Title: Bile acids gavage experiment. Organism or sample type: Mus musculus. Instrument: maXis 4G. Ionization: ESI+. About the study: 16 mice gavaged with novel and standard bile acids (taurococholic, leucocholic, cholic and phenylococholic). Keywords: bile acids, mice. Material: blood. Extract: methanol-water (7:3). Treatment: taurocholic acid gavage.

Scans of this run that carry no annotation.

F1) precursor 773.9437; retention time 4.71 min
Peak m/z|Height
121.0772|48
263.1292|50
337.2455|97
352.1745|57
367.2011|49
448.2288|50
462.2665|1000
463.2704|264
464.2726|160
480.2726|737
481.2701|210
481.3106|85
483.2696|78
498.2852|600
499.2975|190
500.3070|82
516.2946|392
517.2965|95
538.2882|72
560.2620|81
570.2376|73
575.1872|49

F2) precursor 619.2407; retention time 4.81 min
Peak m/z|Height
98.9907|85
148.0051|129
155.0865|97
184.0719|168
199.1802|88
245.9420|85
247.9286|99
249.9056|98
289.9425|106
331.9417|89
349.9605|86
356.9582|97
372.9449|84
393.9705|322
395.2504|86
411.9786|122
413.9853|224
415.9593|221
455.9842|206
457.9663|187
475.9805|218
477.9837|602
494.0107|110
538.2734|91
540.0054|1000
541.0082|174
558.0056|405
560.2742|156

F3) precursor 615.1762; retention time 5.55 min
Peak m/z|Height
148.0034|33
149.0053|24
181.0563|42
227.1426|32
229.1586|28
248.0832|28
266.0237|26
281.9516|28
289.1224|24
302.1421|26
337.2116|37
337.2485|39
338.2486|42
339.2603|28
380.1494|27
393.2284|24
395.2511|32
455.2094|24
462.2639|214
463.2707|36
481.2812|41
499.2970|31
502.2522|52
516.1946|25
520.2844|37
556.1570|34
557.1735|70
615.1802|1000

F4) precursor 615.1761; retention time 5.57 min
Peak m/z|Height
98.9856|8
126.0288|10
134.9982|13
138.0300|10
147.1159|11
152.0625|10
169.0985|7
191.0305|8
209.1274|7
269.1939|7
275.1977|7
308.3107|8
337.2489|26
338.2530|12
350.1321|8
393.2474|9
462.2101|11
462.2697|61
463.2759|23
497.2341|8
498.2939|9
520.2728|13
556.1638|128
557.1671|28
558.1868|10
597.1819|14
598.1810|9
615.1777|1000

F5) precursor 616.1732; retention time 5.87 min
Peak m/z|Height
140.0712|13
148.0035|32
167.1077|12
230.0427|11
237.1474|11
337.2467|34
338.2512|21
368.1826|13
373.1425|17
395.2500|13
396.2583|12
462.2613|55
463.2742|17
464.2601|16
484.2490|12
498.1545|35
520.2758|17
528.1137|12
544.1666|15
555.1653|49
556.1727|16
557.0504|14
557.1597|444
558.1652|161
559.1699|30
601.1772|19
614.1900|54
616.1768|1000

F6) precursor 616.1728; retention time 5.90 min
Peak m/z|Height
462.2676|16
463.2656|10
498.1502|20
543.1488|15
555.1631|24
556.1693|14
557.1622|469
558.1642|140
559.1705|28
614.1786|82
616.1757|1000

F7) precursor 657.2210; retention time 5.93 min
Peak m/z|Height
542.2524|31
557.1572|192
558.1592|39
614.1244|28
614.1762|39
615.1694|22
616.1703|1000
617.1744|377
618.1859|91

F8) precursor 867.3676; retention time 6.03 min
Peak m/z|Height
135.0102|33
268.1683|33
278.1777|33
437.2086|75
453.1693|1000
454.1731|373
455.1706|167
468.3161|45
616.1942|33

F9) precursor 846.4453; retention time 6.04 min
Peak m/z|Height
105.0576|56
119.0902|185
135.0840|229
143.1210|50
147.0800|46
173.1290|52
213.1010|40
281.1388|155
296.1323|53
298.0960|49
415.2121|240
416.2090|67
437.1902|1000
438.2015|89
649.3769|56
769.0756|54
807.9945|200

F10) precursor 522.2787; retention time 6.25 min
Peak m/z|Height
91.0584|50
104.1116|61
110.1094|50
123.0904|92
124.9399|93
129.0552|49
133.1069|70
140.0426|52
147.1158|117
149.1360|48
155.0075|52
156.0847|63
173.0223|84
176.9960|52
184.0753|1000
185.0782|140
186.0825|79
198.9733|68
263.2337|65
315.0073|58
337.2723|342
338.2751|222
350.2695|48
394.7324|48
481.2321|60

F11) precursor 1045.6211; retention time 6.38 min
Peak m/z|Height
104.1119|66
184.0745|83
502.2938|41
520.3360|1000
521.3411|433
522.3431|141
523.3437|31
542.3215|154
543.3237|57
544.3366|170
545.3456|53
1041.6752|41
1042.6869|24

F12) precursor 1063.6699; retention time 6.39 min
Peak m/z|Height
104.1112|108
184.0731|56
483.2462|36
502.3282|39
520.3375|1000
521.3408|245
522.3461|38
526.3254|26
542.3184|352
543.3243|83
544.3373|614
545.3393|169
546.3450|36
623.4399|27
1061.6555|65
1063.6741|279

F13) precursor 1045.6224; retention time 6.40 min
Peak m/z|Height
104.1102|149
105.1163|38
184.0742|230
185.0785|37
361.2720|85
362.2764|48
478.2791|37
483.2505|41
502.2907|141
503.2944|33
504.2731|34
520.3376|1000
521.3386|703
522.2841|93
522.3431|258
526.2870|61
527.3033|32
542.3195|165
543.3091|52
544.3383|570
545.3472|105
546.2953|39
546.3356|79
566.3143|74
568.3322|78
569.3497|48
590.3019|49
1041.6748|65

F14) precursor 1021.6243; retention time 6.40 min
Peak m/z|Height
104.1101|142
125.0089|38
184.0659|41
184.0886|52
186.0852|43
478.2859|105
502.2817|81
507.2638|50
520.2794|152
520.3357|1000
521.3273|223
522.3405|41
542.3223|162
544.3478|152
546.2808|65
546.3730|40
566.2747|38
566.3139|146
568.2344|35
568.3342|51
569.2567|78
590.3256|47

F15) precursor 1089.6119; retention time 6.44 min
Peak m/z|Height
104.1105|195
106.0533|68
184.0740|202
269.2234|56
361.2730|227
374.2625|68
385.2684|75
441.2477|62
483.2450|60
520.3372|682
521.3490|253
528.2679|131
542.3163|700
543.3248|254
544.2630|87
544.3387|1000
545.3422|278
546.2825|353
546.3491|57
547.2853|144
566.3206|227
567.3231|144
568.2554|101
568.3371|266
569.3446|92
590.3138|127
1085.6503|66
1087.6569|89

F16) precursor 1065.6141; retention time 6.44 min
Peak m/z|Height
104.1128|87
184.0724|87
287.2376|31
361.2719|32
483.2377|40
502.3313|21
520.3386|1000
521.3409|207
522.2810|86
522.3470|41
542.2596|23
542.3175|189
543.3253|84
544.3386|270
545.3422|82
546.2782|95
566.3223|46
568.2684|25
568.3362|27
1063.6587|54

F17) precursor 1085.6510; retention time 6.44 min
Peak m/z|Height
104.1099|169
106.0514|37
155.0129|37
173.0244|37
184.0729|99
241.1813|37
385.2740|37
483.2570|39
496.2850|42
507.2529|55
518.3412|45
520.2676|42
520.3352|449
521.3420|70
542.3192|1000
543.3226|231
544.2615|61
544.3308|463
545.3336|124
546.2727|45
566.3221|217
567.3179|71
568.2620|127
568.3279|260
569.3315|87
590.3259|81
891.0779|44
1085.6417|68

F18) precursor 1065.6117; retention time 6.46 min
Peak m/z|Height
104.1114|129
184.0748|326
185.0766|59
260.0546|26
287.2330|28
361.2751|37
496.3390|270
497.3540|59
502.3294|26
518.3208|344
519.3216|67
520.3354|1000
521.3353|203
522.2681|38
524.2830|28
542.3203|242
543.3270|108
544.3372|184
545.3373|62
546.2763|54
547.2751|35
566.3171|46
567.3224|26
568.3406|120
569.3487|35
1061.6555|39
1062.6729|40
1063.6837|66

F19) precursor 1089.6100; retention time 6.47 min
Peak m/z|Height
104.1126|306
173.0292|76
184.0725|354
361.2687|148
460.2593|71
496.3304|277
497.3402|111
518.3216|713
519.3207|292
520.3371|1000
521.3394|277
526.3301|146
542.3197|650
543.3290|230
544.2208|91
544.3362|722
545.3496|321
546.2778|196
546.3402|79
547.2889|169
566.3229|379
567.3331|72
568.2656|166
568.3320|165
570.2840|75
590.2689|76
590.3151|283
1087.6366|107

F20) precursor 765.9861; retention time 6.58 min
Peak m/z|Height
104.1108|292
459.2454|129
460.2471|29
496.3381|28
497.3455|21
518.3185|1000
519.3206|270
520.3235|63
521.3317|21

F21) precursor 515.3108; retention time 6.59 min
Peak m/z|Height
86.1016|32
104.1109|399
146.9839|61
313.2717|65
459.2449|1000
460.2460|75

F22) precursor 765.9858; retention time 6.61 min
Peak m/z|Height
104.1110|180
459.2470|139
460.2443|24
496.3374|71
518.2557|28
518.3198|1000
519.3235|255
520.3234|52
521.3297|39

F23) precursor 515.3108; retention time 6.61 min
Peak m/z|Height
86.1001|21
104.1112|350
146.9843|64
313.2716|59
459.2457|1000
460.2512|81

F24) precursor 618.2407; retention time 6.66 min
Peak m/z|Height
98.9899|302
109.1045|352
140.0758|754
148.0069|286
175.1147|317
184.0740|432
206.0500|397
226.0179|322
256.1199|302
339.2924|502
372.9406|387
393.9654|347
395.2501|337
459.2513|427
477.9878|337
484.2275|502
484.2578|352
494.0121|357
520.2585|347
539.2686|286
540.0050|1000
557.1664|312
558.1719|688
616.1369|387
616.1841|498

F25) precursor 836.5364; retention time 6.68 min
Peak m/z|Height
104.1109|263
459.2476|197
460.2519|61
461.2566|21
518.2315|28
518.3199|1000
519.3221|265
520.3235|94

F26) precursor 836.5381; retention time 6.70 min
Peak m/z|Height
86.1039|21
104.1113|203
184.0753|47
459.2440|221
460.2534|87
496.3416|26
518.3205|1000
519.3265|267
520.3332|62

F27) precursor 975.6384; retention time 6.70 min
Peak m/z|Height
104.1108|110
184.0758|149
185.0789|30
204.0903|25
460.2582|29
481.2996|28
485.2995|23
496.3362|1000
497.3453|268
498.3371|52
502.2908|25
518.3167|73
519.3227|28
524.2722|68
544.2922|25
544.3505|49
556.1837|28

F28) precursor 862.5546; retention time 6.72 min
Peak m/z|Height
104.1106|415
146.9850|33
203.1799|48
255.1152|33
269.2123|38
299.1057|33
339.2896|54
362.2716|33
363.2885|36
371.0538|32
485.2605|319
486.2725|117
518.3311|55
519.3246|78
522.3433|50
542.3234|35
544.3347|1000
545.3318|241
546.3560|54
734.2101|33

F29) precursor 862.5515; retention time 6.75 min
Peak m/z|Height
104.1110|400
184.0762|61
459.2442|51
463.1958|60
485.2659|304
486.2533|74
518.3133|79
522.3433|34
542.3250|47
544.2742|48
544.3386|1000
545.3398|369
546.3491|58

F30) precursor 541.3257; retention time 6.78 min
Peak m/z|Height
86.1036|36
104.1113|723
105.1143|51
123.0468|25
127.0377|21
146.9852|146
147.1192|32
162.9784|28
184.0724|124
339.2867|49
448.2168|20
483.2424|95
484.2559|20
484.9280|22
485.2609|1000
486.2664|111
526.3228|35

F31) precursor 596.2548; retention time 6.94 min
Peak m/z|Height
117.0738|51
126.0249|112
135.0046|47
141.0239|63
175.0314|56
183.1151|46
184.0754|1000
185.0791|58
199.1495|56
213.1643|54
251.1755|45
322.0137|63
335.2405|44
337.2486|77
339.2981|54
462.2647|186
463.2683|68
491.2590|66

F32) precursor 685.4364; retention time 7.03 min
Peak m/z|Height
123.0445|25
253.0796|29
343.2208|81
347.1917|29
349.2117|21
365.1372|74
365.2042|1000
366.2058|215
367.2220|271
368.2216|57

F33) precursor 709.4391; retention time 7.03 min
Peak m/z|Height
184.0703|100
223.0913|62
347.1955|48
365.2031|1000
366.1986|138
368.2152|41
387.1161|42
387.2098|76
389.2053|502
390.2090|175

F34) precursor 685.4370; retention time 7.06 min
Peak m/z|Height
343.2232|46
365.1324|114
365.2045|1000
366.1346|29
366.2082|213
367.2238|199
368.2243|40

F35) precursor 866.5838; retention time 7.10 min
Peak m/z|Height
86.0959|30
104.1103|37
146.9815|30
184.0742|59
201.1455|28
212.2487|34
247.1047|30
341.3011|32
342.2978|33
365.1943|32
411.2076|27
464.2850|32
487.2801|333
488.2738|84
544.3431|29
546.1860|35
546.3500|1000
547.3571|435
548.3914|32
549.2267|29
589.2430|27
677.3389|30

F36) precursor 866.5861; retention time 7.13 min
Peak m/z|Height
86.1007|50
140.0711|78
148.9972|48
155.0020|65
173.0726|48
184.0733|168
341.3105|52
357.8493|48
361.9178|46
487.2795|249
488.2882|136
527.2869|85
545.2908|59
546.2930|134
546.3508|1000
547.3090|61
547.3594|225
548.3483|60

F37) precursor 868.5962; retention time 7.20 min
Peak m/z|Height
104.1112|193
487.2792|200
488.2790|80
489.2853|31
546.3516|1000
547.3540|306
548.3562|55

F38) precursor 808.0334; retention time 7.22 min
Peak m/z|Height
104.1110|164
487.2763|63
488.2761|23
546.3510|1000
547.3511|223
548.3583|70

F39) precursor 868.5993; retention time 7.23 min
Peak m/z|Height
104.1111|278
105.1139|22
487.2753|333
488.2755|75
524.3646|23
546.2217|24
546.3502|1000
547.3566|307
548.3570|86

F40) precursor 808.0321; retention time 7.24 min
Peak m/z|Height
104.1107|209
184.0740|49
487.2735|63
546.2796|47
546.3515|1000
547.3568|195
548.3556|67
549.3532|21
634.4207|20

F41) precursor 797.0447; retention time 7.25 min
Peak m/z|Height
105.1121|66
184.0795|56
439.2497|56
487.2809|113
490.2356|50
524.3740|375
525.3826|251
546.3480|1000
547.2933|59
547.3511|260
548.3489|97
662.1027|53
762.4948|49

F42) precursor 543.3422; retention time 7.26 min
Peak m/z|Height
86.1007|24
104.1110|455
146.9834|58
341.3020|47
487.2783|1000
488.2798|111

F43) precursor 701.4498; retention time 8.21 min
Peak m/z|Height
133.0871|92
176.0688|48
177.1135|67
184.0745|183
191.1219|58
211.0972|47
221.1121|41
281.0404|44
283.0502|51
299.1877|47
325.1243|43
328.1989|43
373.2086|1000
374.2112|188
392.2939|40
413.2682|41
428.0804|41
517.3951|40
635.3090|44
641.3683|41

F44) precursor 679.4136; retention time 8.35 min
Peak m/z|Height
99.0875|70
123.0450|57
129.0964|50
131.0725|48
169.0891|49
175.0400|55
184.0756|1000
185.0785|78
237.1121|48
250.2595|48
251.1337|52
267.1259|73
291.2353|52
325.2080|184
326.2095|115
379.2882|50
462.2379|48

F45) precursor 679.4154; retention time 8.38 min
Peak m/z|Height
50.9981|29
116.9999|23
137.0609|28
147.1080|26
159.1201|33
177.0911|30
180.1042|29
184.0752|652
185.0801|59
211.0888|24
217.1604|31
220.0663|24
251.1241|28
293.1214|29
325.2103|1000
326.2198|126
327.2092|25
337.1570|24
377.1251|25
379.2745|42
380.2752|28
547.2723|25
562.3132|23
679.4181|439

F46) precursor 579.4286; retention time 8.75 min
Peak m/z|Height
104.1059|54
163.0700|59
164.1185|53
164.9232|87
184.8926|83
195.1326|52
224.0544|61
254.9313|64
301.2097|1000
302.2141|194
303.2304|51
305.1862|48
307.1931|49
325.2073|109
342.0955|53
345.1427|56
368.0843|69
521.2853|64

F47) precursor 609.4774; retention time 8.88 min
Peak m/z|Height
97.0702|50
105.0706|52
127.0740|61
158.9703|72
169.0927|66
181.0822|51
197.0813|78
207.0983|119
249.1615|56
253.1380|55
327.2269|1000
328.2298|188
328.2657|55
355.2467|51

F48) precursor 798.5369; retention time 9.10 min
Peak m/z|Height
89.0667|80
101.0640|59
104.1086|70
133.0864|210
145.1286|55
151.0562|57
175.1342|60
177.1178|57
184.0745|1000
191.1267|108
235.1611|58
245.1661|80
251.0685|57
267.1772|65
272.1631|70
281.1024|88
285.1618|68
291.2143|57
310.2294|89
392.7747|54
392.8870|83
397.9286|73
399.9772|64
525.2269|64
568.3563|63
639.5053|57
737.4564|58
767.4927|67

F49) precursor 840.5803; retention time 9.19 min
Peak m/z|Height
89.0643|116
101.0638|50
129.0972|52
133.0922|90
135.0054|54
153.0594|61
177.1090|62
178.1156|85
184.0739|1000
191.1285|156
196.0900|50
203.1674|61
205.1400|75
219.1455|55
270.9800|75
276.8665|49
281.1802|53
315.1728|47
356.8430|48
390.3037|54
395.2376|44
459.3026|44
492.2509|47
548.3126|55
653.4782|70
811.4937|44

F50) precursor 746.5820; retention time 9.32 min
Peak m/z|Height
86.1048|22
101.0640|22
124.9978|22
129.0920|67
133.0898|129
135.0035|22
145.1263|38
147.1095|40
160.1227|26
177.1140|52
184.0746|1000
185.0730|55
191.1268|79
200.9497|61
205.1441|29
227.1266|41
243.1178|24
249.1793|23
270.9858|28
297.1926|23
323.1423|23
329.1962|25
334.1827|33
389.2115|25
418.2472|34
447.2556|45
605.5454|130
606.5546|46

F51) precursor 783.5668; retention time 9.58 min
Peak m/z|Height
97.0735|53
123.0453|55
131.0745|49
133.0854|52
145.1253|80
147.0993|62
149.1105|51
177.1146|141
178.1268|50
184.0757|1000
191.1295|146
194.0502|55
199.0962|131
200.1453|53
213.1090|145
251.0904|56
262.9436|52
301.1332|50
307.2257|54
392.2908|86
393.1851|66
393.2950|629
394.3025|287
413.2653|356
414.2598|155
715.3903|52
722.5443|101
723.5481|76
